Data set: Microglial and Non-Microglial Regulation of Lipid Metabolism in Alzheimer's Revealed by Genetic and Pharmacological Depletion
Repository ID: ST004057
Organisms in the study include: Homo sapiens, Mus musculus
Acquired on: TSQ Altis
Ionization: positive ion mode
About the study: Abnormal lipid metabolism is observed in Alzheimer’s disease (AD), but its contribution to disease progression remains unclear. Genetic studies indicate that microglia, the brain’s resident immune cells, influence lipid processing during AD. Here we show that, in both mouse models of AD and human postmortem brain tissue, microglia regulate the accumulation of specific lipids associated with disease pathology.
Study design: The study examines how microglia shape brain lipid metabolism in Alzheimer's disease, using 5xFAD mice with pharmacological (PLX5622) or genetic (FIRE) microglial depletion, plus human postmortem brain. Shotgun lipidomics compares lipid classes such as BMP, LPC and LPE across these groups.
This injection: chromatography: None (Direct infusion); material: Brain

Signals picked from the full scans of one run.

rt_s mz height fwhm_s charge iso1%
365 897.9 2.2e5 9 - -
365 961.2 1.8e5 7 - -
365 988.3 1.8e5 9 - -
366 871.3 2.4e5 6 - -
366 910.9 2.3e5 8 - -
366 963.3 1.9e5 19 - -
366 612.0 1.7e5 6 - -
367 886.0 2.4e5 14 - -
367 889.5 2.4e5 32 - -
367 866.0 2.1e5 3 - -
367 719.2 2.1e5 22 - -
367 622.6 2.1e5 38 - -
367 979.9 1.4e5 14 - -
368 620.4 2.1e5 8 - -
368 920.9 1.8e5 12 - -
368 940.9 1.7e5 5 - -
368 955.2 1.6e5 12 - -
368 650.1 2.4e5 14 - -
368 975.4 2.1e5 23 - -
368 927.0 2.0e5 14 - -
368 901.1 1.3e5 3 - -
369 958.1 2.2e5 9 - -
369 744.1 1.7e5 8 - -
370 969.6 2.2e5 43 - -
370 612.4 2.1e5 10 - -
370 668.0 1.3e5 5 - -
371 617.2 2.0e5 14 - -
371 632.1 1.9e5 14 - -
371 624.3 1.8e5 32 - -
371 658.4 1.7e5 8 - -
371 690.3 1.6e5 14 - -
372 990.6 2.3e5 10 - -
372 732.1 2.1e5 12 - -
372 655.9 2.0e5 30 - -
372 709.1 2.2e5 18 - -
372 623.4 2.1e5 25 - -
372 624.0 2.0e5 7 - -
373 717.6 2.4e5 56 - -
373 600.9 2.3e5 6 - -
373 616.4 1.8e5 12 - -
